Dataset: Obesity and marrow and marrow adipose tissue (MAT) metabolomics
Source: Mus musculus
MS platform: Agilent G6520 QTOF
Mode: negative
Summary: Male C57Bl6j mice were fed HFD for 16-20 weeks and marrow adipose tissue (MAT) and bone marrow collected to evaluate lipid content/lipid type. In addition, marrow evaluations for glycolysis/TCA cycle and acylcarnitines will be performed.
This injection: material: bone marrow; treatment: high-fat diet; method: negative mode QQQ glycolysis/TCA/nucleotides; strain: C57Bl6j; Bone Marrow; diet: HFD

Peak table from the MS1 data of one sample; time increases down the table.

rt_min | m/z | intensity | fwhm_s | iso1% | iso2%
9.82 | 692.669 | 1.3e3 | 5 | - | -
9.84 | 165.040 | 5.1e3 | 7 | - | -
9.84 | 580.797 | 1.4e3 | 6 | - | -
9.85 | 232.093 | 1.4e3 | 49 | - | -
9.85 | 678.720 | 1.3e3 | 7 | - | -
9.87 | 616.741 | 2.8e3 | 90 | - | -
9.89 | 574.751 | 3.6e3 | 93 | - | -
9.89 | 624.753 | 2.8e3 | 54 | - | -
9.89 | 646.794 | 2.2e3 | 55 | - | -
9.89 | 580.819 | 1.7e3 | 9 | - | -
9.89 | 508.849 | 1.7e3 | 22 | - | -
9.89 | 812.684 | 1.3e3 | 29 | - | -
9.89 | 790.670 | 1.3e3 | 14 | - | -
9.90 | 566.780 | 2.2e3 | 13 | - | -
9.90 | 940.647 | 1.7e3 | 43 | - | -
9.90 | 860.679 | 1.5e3 | 8 | - | -
9.90 | 1002.605 | 1.4e3 | 32 | - | -
9.90 | 732.704 | 1.3e3 | 7 | - | -
9.92 | 437.076 | 6.1e3 | 35 | - | -
9.92 | 458.829 | 5.9e3 | 188 | - | -
9.92 | 1154.566 | 2.0e3 | 23 | - | -
9.92 | 778.707 | 1.8e3 | 23 | - | -
9.92 | 990.620 | 1.4e3 | 15 | - | -
9.94 | 492.900 | 2.3e3 | 7 | - | -
9.94 | 930.687 | 2.2e3 | 25 | - | -
9.94 | 922.672 | 1.7e3 | 27 | - | -
9.94 | 436.079 | 1.5e3 | 40 | - | -
9.94 | 818.714 | 1.5e3 | 43 | - | -
9.94 | 327.038 | 1.4e3 | 8 | - | -
9.95 | 518.783 | 3.8e3 | 198 | - | -
9.95 | 758.744 | 2.0e3 | 42 | - | -
9.95 | 267.026 | 1.8e3 | 8 | - | -
9.95 | 826.682 | 1.7e3 | 35 | - | -
9.95 | 346.942 | 1.4e3 | 7 | - | -
9.97 | 344.851 | 5.4e3 | 187 | - | -
9.97 | 670.764 | 2.9e3 | 54 | - | -
9.97 | 370.896 | 2.1e3 | 9 | - | -
9.97 | 606.787 | 1.9e3 | 20 | - | -
9.97 | 634.711 | 1.8e3 | 25 | - | -
9.97 | 1028.640 | 1.7e3 | 31 | - | -
9.97 | 838.677 | 1.3e3 | 5 | - | -
9.97 | 119.035 | 1.2e3 | 37 | - | -
9.99 | 346.848 | 3.6e3 | 182 | - | -
9.99 | 415.185 | 3.4e3 | 13 | - | -
9.99 | 540.901 | 1.3e3 | 8 | - | -
9.99 | 830.677 | 1.3e3 | 25 | - | -
9.99 | 729.717 | 1.2e3 | 17 | - | -
10.00 | 718.762 | 2.7e3 | 40 | - | -
10.00 | 460.818 | 2.6e3 | 16 | - | -
10.00 | 982.637 | 1.7e3 | 39 | - | -
10.00 | 1104.574 | 1.4e3 | 33 | - | -
10.02 | 354.861 | 3.7e3 | 172 | - | -
10.02 | 580.827 | 1.5e3 | 12 | - | -
10.02 | 532.897 | 1.3e3 | 34 | - | -
10.04 | 450.816 | 5.0e3 | 187 | - | -
10.04 | 604.787 | 3.9e3 | 58 | - | -
10.04 | 532.817 | 2.0e3 | 51 | - | -
10.04 | 494.823 | 1.8e3 | 26 | - | -
10.04 | 942.644 | 1.7e3 | 15 | - | -
10.04 | 334.128 | 1.6e3 | 27 | - | -
10.04 | 600.784 | 1.3e3 | 31 | - | -
10.05 | 452.813 | 3.7e3 | 205 | - | -
10.05 | 558.780 | 2.8e3 | 91 | - | -
10.05 | 864.708 | 1.7e3 | 49 | - | -
10.05 | 191.067 | 1.5e3 | 46 | - | -
10.05 | 934.632 | 1.4e3 | 11 | - | -
10.05 | 476.858 | 1.3e3 | 45 | - | -
10.07 | 334.897 | 6.2e3 | 68 | - | -
10.07 | 556.784 | 4.0e3 | 196 | - | -
10.07 | 162.960 | 3.2e3 | 106 | - | -
10.07 | 394.855 | 2.4e3 | 194 | - | -
10.07 | 636.702 | 1.3e3 | 12 | - | -
10.09 | 516.789 | 5.4e3 | 202 | - | -
10.09 | 412.819 | 3.8e3 | 196 | - | -
10.09 | 566.774 | 2.1e3 | 19 | - | -
10.09 | 940.662 | 1.5e3 | 22 | - | -
10.10 | 632.708 | 1.8e3 | 27 | - | -
10.10 | 412.900 | 1.7e3 | 9 | - | -
10.10 | 628.818 | 1.5e3 | 17 | - | -
10.10 | 280.976 | 1.4e3 | 54 | - | -
10.10 | 402.882 | 1.3e3 | 9 | - | -
10.10 | 942.633 | 1.3e3 | 44 | - | -
10.10 | 452.893 | 1.3e3 | 19 | - | -
10.12 | 182.924 | 2.5e3 | 169 | - | -
10.12 | 508.841 | 1.6e3 | 11 | - | -
10.12 | 532.891 | 1.5e3 | 8 | - | -
10.14 | 198.966 | 1.9e3 | 31 | - | -
10.14 | 346.924 | 1.6e3 | 56 | - | -
10.14 | 674.713 | 1.5e3 | 5 | - | -
10.14 | 534.816 | 1.3e3 | 38 | - | -
10.14 | 860.670 | 1.3e3 | 13 | - | -
10.15 | 336.061 | 6.1e3 | 13 | - | -
10.15 | 227.202 | 1.8e3 | 205 | - | -
10.17 | 268.926 | 2.3e3 | 78 | - | -
10.17 | 712.751 | 1.8e3 | 26 | - | -
10.19 | 566.764 | 2.2e3 | 54 | - | -
10.19 | 570.737 | 1.4e3 | 11 | - | -
10.20 | 578.742 | 1.5e3 | 20 | - | -
10.20 | 470.855 | 1.5e3 | 7 | - | -
10.25 | 516.854 | 2.0e3 | 13 | - | -
